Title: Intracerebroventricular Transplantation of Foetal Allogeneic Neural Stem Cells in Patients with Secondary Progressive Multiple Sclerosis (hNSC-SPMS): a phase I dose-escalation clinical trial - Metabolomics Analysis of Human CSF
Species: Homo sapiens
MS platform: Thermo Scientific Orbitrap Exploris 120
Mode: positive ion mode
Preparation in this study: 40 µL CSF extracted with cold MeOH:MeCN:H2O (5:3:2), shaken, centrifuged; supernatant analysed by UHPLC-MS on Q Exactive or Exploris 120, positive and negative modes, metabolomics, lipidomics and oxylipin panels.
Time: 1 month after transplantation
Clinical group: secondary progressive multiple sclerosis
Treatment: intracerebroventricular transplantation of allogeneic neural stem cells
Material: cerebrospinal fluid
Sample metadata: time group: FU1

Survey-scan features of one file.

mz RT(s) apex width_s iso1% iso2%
742.1991 237 8.3e4 2 - -
295.2269 237 6.8e4 2 - -
742.3734 237 6.1e4 2 - -
890.6465 237 1.4e5 2 - -
196.9936 237 6.1e4 7 - -
953.6905 238 1.1e5 2 - -
956.6173 238 7.5e4 5 - -
891.2467 238 1.4e5 2 - -
785.9252 238 1.1e5 4 - -
110.5416 238 1.1e5 5 - -
91.0277 238 1.0e5 8 - -
743.0396 238 9.0e4 4 - -
890.3804 238 1.6e5 3 - -
503.1078 238 7.3e4 14 - -
131.0220 238 7.3e4 4 - -
183.0215 238 6.7e4 4 - -
836.1061 238 3.2e5 6 - -
103.9556 238 5.1e4 6 - -
501.0868 239 7.7e4 8 - -
576.1063 239 5.8e4 5 - -
114.0173 239 2.6e5 3 - -
83.0605 239 2.0e5 18 - -
891.5793 239 1.4e5 4 - -
954.1925 239 1.3e5 2 - -
834.9825 239 1.1e5 4 - -
411.0939 239 9.2e4 14 - -
785.8073 239 8.9e4 4 - -
539.1463 239 7.8e4 22 - -
113.5280 239 5.9e4 3 - -
90.9768 239 5.3e4 4 - -
93.0042 239 1.8e5 14 - -
835.9809 239 1.2e5 2 - -
73.0465 239 6.3e4 5 - -
247.9433 239 5.5e4 10 - -
129.9791 239 5.4e4 8 - -
785.6887 240 1.6e5 2 - -
703.2147 240 5.5e4 17 - -
147.9837 240 4.7e4 4 - -
119.5158 240 4.1e4 3 - -
120.0251 240 6.8e4 4 - -
91.0087 240 5.1e4 2 - -
102.5529 240 5.7e4 13 - -
304.8920 240 5.0e4 17 - -
285.2062 240 4.4e4 2 - -
145.0353 240 2.5e5 30 - -
891.7129 240 1.2e5 2 - -
537.1667 240 5.7e4 11 - -
94.0033 241 7.4e4 15 - -
241.8839 241 3.7e4 4 - -
112.5196 241 2.6e5 1 - -
834.7343 241 1.4e5 2 - -
890.7130 241 9.8e4 2 - -
191.0012 241 6.2e4 5 - -
200.0004 241 4.6e4 6 - -
96.9610 241 4.3e4 2 - -
87.0918 241 4.1e4 3 - -
114.0173 241 1.8e5 3 - -
954.9054 241 5.6e4 3 - -
117.0244 241 4.3e4 3 - -
102.0096 241 1.1e5 16 - -
83.0387 242 4.4e4 4 - -
112.5196 242 1.6e5 2 - -
147.9705 242 4.6e4 14 - -
247.4678 242 3.9e4 5 - -
165.9942 242 3.7e4 2 - -
221.0345 242 3.7e4 9 - -
83.0856 243 4.3e4 2 - -
92.5036 243 3.8e4 4 - -
82.0223 243 4.1e4 15 - -
96.5150 243 4.1e4 4 - -
140.9513 243 4.1e4 5 - -
114.5166 244 7.9e4 9 - -
104.0305 244 4.3e4 9 - -
299.9126 244 4.1e4 8 - -
359.0286 244 4.0e4 4 - -
103.0086 244 6.8e4 7 - -
224.9918 244 3.7e4 4 - -
171.0345 245 4.0e4 5 - -
107.5175 245 3.9e4 4 - -
704.2122 245 4.8e4 16 - -
100.0289 245 4.1e4 2 - -
101.0111 245 3.9e4 2 - -
172.9961 246 3.7e4 3 - -
92.5224 246 4.1e4 4 - -
217.9985 246 4.2e4 22 - -
430.0885 247 4.0e4 23 - -
173.9886 247 7.5e4 14 - -
122.0194 247 3.8e4 15 - -
189.9798 247 5.4e4 20 - -
201.9835 248 4.6e4 12 - -
112.0210 248 4.5e4 4 - -
112.5197 248 1.3e5 5 - -
91.0087 248 4.5e4 7 - -
101.0115 248 4.5e4 3 - -
172.9959 248 4.2e4 2 - -
742.1965 248 3.9e4 15 - -
114.0171 249 6.8e4 5 - -
120.0257 249 4.2e4 9 - -
162.9981 249 5.9e4 33 - -
200.9912 250 3.7e4 7 - -
